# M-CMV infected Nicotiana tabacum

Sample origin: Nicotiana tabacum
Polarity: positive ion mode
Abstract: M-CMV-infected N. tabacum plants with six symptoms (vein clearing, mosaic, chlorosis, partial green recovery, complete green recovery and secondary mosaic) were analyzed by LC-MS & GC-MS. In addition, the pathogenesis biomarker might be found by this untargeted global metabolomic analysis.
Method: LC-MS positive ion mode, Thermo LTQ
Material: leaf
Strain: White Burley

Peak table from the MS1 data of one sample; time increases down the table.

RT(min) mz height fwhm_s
5.21 400.8 2.0e4 2
5.21 755.1 1.8e4 5
5.21 753.7 1.7e4 1
5.21 684.4 1.7e4 4
5.21 731.7 7.6e4 3
5.21 591.5 7.5e4 2
5.21 694.0 5.9e4 2
5.21 402.0 5.5e4 3
5.21 265.2 4.2e4 2
5.21 289.3 4.0e4 4
5.21 726.0 3.2e4 5
5.21 283.4 2.8e4 4
5.21 623.4 2.3e4 3
5.21 260.2 2.3e4 3
5.21 223.4 2.0e4 5
5.21 692.3 1.6e4 7
5.21 263.3 1.4e4 8
5.22 727.2 6.2e4 2
5.22 980.0 4.2e4 2
5.22 320.5 2.8e4 6
5.22 456.6 2.4e4 2
5.22 723.0 1.7e4 3
5.22 605.3 1.4e4 3
5.22 229.2 2.9e4 4
5.23 379.3 6.3e4 3
5.23 653.5 6.2e4 4
5.23 457.1 4.7e4 2
5.23 833.8 1.8e4 2
5.23 794.6 1.6e4 4
5.24 322.4 8.0e4 3
5.24 645.5 4.7e4 2
5.24 671.4 4.1e4 1
5.24 879.8 3.5e4 2
5.24 363.5 3.2e4 3
5.24 362.5 2.5e4 5
5.24 262.2 2.0e4 6
5.24 382.4 1.7e4 6
5.24 828.8 1.5e4 4
5.24 987.5 1.5e4 3
5.24 991.6 3.7e4 4
